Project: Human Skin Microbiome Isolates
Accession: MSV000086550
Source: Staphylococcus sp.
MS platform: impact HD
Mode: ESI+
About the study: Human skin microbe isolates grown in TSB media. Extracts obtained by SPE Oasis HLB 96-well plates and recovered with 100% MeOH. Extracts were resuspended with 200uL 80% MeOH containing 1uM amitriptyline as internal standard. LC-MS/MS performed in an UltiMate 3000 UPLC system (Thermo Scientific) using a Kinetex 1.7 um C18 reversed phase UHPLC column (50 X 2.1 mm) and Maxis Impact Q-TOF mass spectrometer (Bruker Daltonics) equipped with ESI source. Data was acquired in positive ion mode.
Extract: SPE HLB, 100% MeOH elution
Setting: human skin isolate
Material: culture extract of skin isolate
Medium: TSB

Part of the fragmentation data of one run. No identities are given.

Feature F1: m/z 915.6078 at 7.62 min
299.2455 2
631.3279 4
632.3364 2
645.3486 3
646.3497 1
660.3621 1
687.3984 2
855.2125 2
856.2059 2
857.2123 2
915.6069 100

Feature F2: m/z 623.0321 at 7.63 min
125.9620 5
269.9226 6
287.9339 5
289.9301 7
290.9142 5
291.9265 5
329.9468 6
331.9428 13
333.9376 4
351.9503 9
353.9469 5
393.9634 22
413.9702 14
415.9653 12
455.9814 22
457.9746 6
475.9884 26
477.9846 43
540.0037 100
541.0073 10
558.0134 34
623.0321 94

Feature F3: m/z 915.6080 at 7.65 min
299.2468 2
631.3300 4
645.3402 5
855.2072 3
856.2155 3
915.6064 100

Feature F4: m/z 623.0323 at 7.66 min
125.9620 4
269.9192 5
287.9336 4
289.9293 6
290.9138 5
329.9474 6
331.9425 11
351.9504 7
353.9435 4
393.9637 21
413.9706 13
415.9650 14
455.9813 19
457.9790 7
475.9902 19
477.9846 36
478.9803 4
540.0040 100
541.0076 9
558.0153 35
623.0320 87

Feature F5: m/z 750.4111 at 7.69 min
693.3533 3
709.3826 100
710.3879 54
711.3831 66
712.3870 22
713.3863 3
750.4108 2

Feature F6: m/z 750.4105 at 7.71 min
693.3480 3
709.3832 100
710.3862 49
711.3823 51
712.3863 19
713.3857 4

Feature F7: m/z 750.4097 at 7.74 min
124.0557 2
693.3514 2
709.3825 100
710.3857 45
711.3816 59
712.3841 19
713.3884 4

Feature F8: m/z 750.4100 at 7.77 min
124.0565 3
693.3530 2
709.3839 100
710.3866 49
711.3821 60
712.3848 25
713.3935 3

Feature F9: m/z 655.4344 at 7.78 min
417.2366 5
445.2640 35
446.2703 13
460.2897 90
461.2957 28
462.2992 9
495.2697 5
551.3281 6
653.2813 5
653.4991 8
655.4319 100

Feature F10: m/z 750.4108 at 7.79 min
124.0568 2
693.3521 4
709.3835 100
710.3870 51
711.3826 60
712.3868 19
713.3918 2

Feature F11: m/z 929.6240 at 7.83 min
194.9803 3
198.9519 2
300.2543 2
356.0589 2
566.5300 2
645.3497 7
646.3584 2
687.3939 4
929.6234 100

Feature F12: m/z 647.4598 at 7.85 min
137.1040 1
147.0903 11
189.1399 2
190.1459 1
209.0567 1
235.0346 2
291.1035 7
292.1035 2
347.1654 20
348.1789 5
349.1741 1
385.2173 5
403.2323 3
404.2370 1
441.2844 19
442.2894 7
479.2668 2
549.4930 2
550.4855 3
551.5070 1
591.4001 7
592.3915 3
593.3970 1
608.4258 4
609.4233 2
647.4589 100

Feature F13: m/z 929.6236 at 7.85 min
645.3534 13
646.3534 4
929.6237 100

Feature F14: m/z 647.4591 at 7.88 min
147.0905 7
189.1422 3
235.0359 2
291.1019 7
292.1042 1
347.1659 17
348.1666 3
385.2195 3
386.2238 2
403.2315 1
404.2392 2
423.1965 2
441.2849 16
442.2893 5
474.3173 1
479.2669 1
549.4816 3
550.4921 2
591.3922 5
592.3953 2
608.4147 11
609.4207 4
647.4599 100

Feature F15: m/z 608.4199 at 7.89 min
437.1873 4
608.4203 100

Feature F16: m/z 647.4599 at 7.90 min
147.0902 8
161.1092 1
184.8679 2
189.1420 3
219.0909 1
235.0322 3
291.1017 8
347.1663 19
348.1707 3
385.2200 5
386.2244 2
403.2301 3
423.2030 2
441.2873 17
442.2874 10
443.2954 1
549.4937 3
591.3973 4
592.3994 3
608.4196 7
609.4244 5
645.5547 1
647.4598 100

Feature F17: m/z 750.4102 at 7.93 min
693.3491 3
709.3828 100
710.3872 46
711.3821 57
712.3823 20
713.3911 3

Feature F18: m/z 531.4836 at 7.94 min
381.7961 4
531.4832 100

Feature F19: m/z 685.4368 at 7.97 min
83.0493 5
311.2796 7
312.2852 5
519.2533 7
549.4777 5
565.5222 10
566.5193 6
587.3001 5
682.4264 6
683.4178 7
685.4407 100

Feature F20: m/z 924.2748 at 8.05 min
73.0088 5
149.0160 7
223.0439 19
224.0472 4
225.0246 9
239.0793 8
266.9851 8
281.0353 5
284.9959 27
285.9981 3
286.9920 3
297.0700 9
298.0739 4
299.0491 36
300.0504 13
301.0499 5
341.0026 9
342.0121 4
355.0606 100
356.0608 29
357.0571 23
359.0197 42
360.0187 7
361.0141 7
362.0127 4
371.0913 44
372.0951 19
373.0843 10
374.0798 5
429.0821 43
430.0804 14
431.0782 6
445.1141 9
446.1100 7
448.1129 4
503.1050 6

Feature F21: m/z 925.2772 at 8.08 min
73.0086 6
167.0318 4
223.0459 13
225.0291 6
239.0767 6
241.0752 3
266.9820 3
281.0347 5
284.9963 29
286.0018 3
297.0674 8
298.0694 3
299.0475 29
300.0473 7
301.0460 3
303.0100 3
341.0047 7
342.0103 4
343.0096 3
355.0597 100
356.0612 32
357.0595 17
358.0587 4
359.0173 28
360.0188 8
361.0138 6
371.0911 32
372.0907 15
373.0809 9
429.0798 31
430.0826 11
431.0782 6
445.1128 8
446.1184 3
447.1176 3
503.1023 6

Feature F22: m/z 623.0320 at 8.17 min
125.9613 5
247.9136 4
269.9216 6
274.9156 4
287.9339 6
289.9298 8
290.9140 5
291.9232 7
309.9395 4
311.9374 4
329.9478 5
331.9430 14
333.9381 5
349.9530 5
351.9485 8
352.9378 4
353.9452 6
373.9575 6
391.9618 4
393.9622 26
413.9691 19
415.9645 19
455.9807 26
457.9776 6
475.9888 26
477.9865 42
478.9783 4
540.0042 100
541.0070 13
558.0151 32
559.0162 4
623.0319 93

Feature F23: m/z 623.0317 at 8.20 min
269.9200 6
287.9347 5
289.9302 6
290.9153 4
291.9261 4
311.9369 4
331.9438 14
349.9533 4
351.9501 11
353.9481 7
393.9619 25
413.9702 13
414.9619 4
415.9656 16
455.9844 18
457.9763 8
475.9902 24
477.9864 37
478.9839 4
540.0042 100
541.0048 10
558.0164 29
559.0138 4
623.0321 88

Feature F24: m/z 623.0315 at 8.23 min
125.9629 4
267.9276 6
269.9240 6
287.9333 6
289.9288 8
290.9125 6
309.9370 5
329.9460 5
331.9407 15
333.9398 4
351.9505 7
353.9446 5
393.9635 22
413.9688 14
415.9651 13
455.9833 20
457.9791 9
475.9878 26
477.9849 40
478.9827 4
540.0043 100
541.0063 8
558.0146 40
623.0312 86

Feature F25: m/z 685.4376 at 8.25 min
683.4259 1
685.4374 100

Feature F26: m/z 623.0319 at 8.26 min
289.9285 9
291.9235 5
331.9439 11
351.9501 10
353.9464 6
393.9641 19
413.9674 13
415.9659 11
455.9808 19
457.9749 8
475.9880 23
477.9845 41
540.0050 100
541.0031 9
558.0129 32
623.0314 87

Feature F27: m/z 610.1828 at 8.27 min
73.0082 14
147.0386 11
149.0176 26
167.0315 18
221.0637 23
222.0635 6
225.0247 6
239.0773 42
240.0793 12
266.9832 9
268.9611 7
281.0359 17
282.0363 5
284.9936 40
285.9974 15
286.9927 10
299.0463 43
300.0449 13
304.0058 6
355.0599 100
356.0623 47
357.0562 16
358.0548 6
359.0164 5
400.9826 9
401.9764 7
415.0321 6
416.0335 5
418.9913 21
420.9831 6
607.4412 5

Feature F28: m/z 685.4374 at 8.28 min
685.4370 100

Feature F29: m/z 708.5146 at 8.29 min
439.1978 15
440.1984 5
495.2630 87
496.2039 2
496.2647 24
497.2663 3
551.3276 100
552.3300 32
553.3316 6
607.3917 78
608.3962 39
609.3964 9
663.4560 56
664.4582 30
665.4605 7

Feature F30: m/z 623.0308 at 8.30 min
269.9228 5
274.9172 5
287.9365 5
289.9289 7
311.9354 5
329.9469 5
331.9428 12
333.9379 5
351.9508 8
353.9451 6
354.9328 5
393.9620 21
395.9598 6
413.9688 14
415.9659 14
455.9836 26
457.9775 9
475.9898 23
477.9846 42
478.9818 5
495.9968 5
540.0035 100
541.0078 8
558.0150 37
623.0317 99

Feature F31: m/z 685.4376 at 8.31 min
685.4374 100

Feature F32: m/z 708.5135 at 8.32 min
439.1972 21
440.2002 4
495.2617 83
496.2633 24
497.2680 4
551.3265 100
552.3286 38
553.3334 5
607.3909 85
608.3929 36
609.3994 8
663.4550 56
664.4576 38
665.4620 5

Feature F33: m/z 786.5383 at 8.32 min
105.0375 57
106.0402 4
122.0658 65
123.0668 4
124.0575 100
125.0587 9
439.1983 6
440.1981 6
495.2631 54
496.2652 16
497.2658 5
551.3261 73
552.3312 25
553.3348 6
607.3904 78
608.3961 36
609.3918 8
663.4553 51
664.4568 24
665.4615 5
666.4659 2

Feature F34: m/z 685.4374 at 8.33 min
685.4371 100

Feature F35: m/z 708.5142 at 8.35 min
439.1971 15
440.1972 4
495.2631 91
496.2646 27
497.2693 4
551.3260 100
552.3300 40
553.3331 5
607.3914 86
608.3926 43
609.3994 7
663.4529 58
664.4577 32
665.4604 9

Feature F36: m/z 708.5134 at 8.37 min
383.1344 3
439.1996 23
440.2010 5
495.2630 100
496.2650 25
497.2690 8
551.3276 93
552.3304 38
553.3349 5
607.3904 78
608.3941 34
609.3951 8
610.3978 2
663.4554 50
664.4568 25
665.4604 6

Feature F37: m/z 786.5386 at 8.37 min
105.0372 58
122.0662 52
123.0687 5
124.0569 100
125.0607 8
439.2010 5
495.2623 45
496.2668 13
497.2652 4
551.3276 56
552.3311 25
553.3328 4
607.3905 55
608.3934 26
609.3964 7
663.4535 35
664.4563 25
665.4605 3

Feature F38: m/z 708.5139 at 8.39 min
439.1991 19
440.1974 5
495.2624 87
496.2663 30
497.2708 6
551.3265 100
552.3309 41
553.3336 10
554.3435 3
607.3896 98
608.3952 52
609.3977 10
663.4542 66
664.4572 31
665.4592 8

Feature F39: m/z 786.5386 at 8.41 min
105.0376 28
106.0405 4
122.0663 35
123.0672 4
124.0109 2
124.0569 100
125.0593 9
439.1976 8
495.2630 39
496.2662 12
497.2673 3
551.3269 52
552.3316 19
553.3406 5
607.3908 51
608.3946 23
609.3959 4
663.4549 34
664.4568 22
665.4629 3

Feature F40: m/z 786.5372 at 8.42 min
105.0375 28
122.0664 34
123.0681 7
124.0085 2
124.0571 100
125.0592 7
439.1980 7
495.2622 46
496.2670 15
497.2693 3
551.3278 57
552.3312 20
553.3335 5
607.3890 47
608.3937 30
609.3998 6
663.4550 34
664.4559 20
665.4710 3
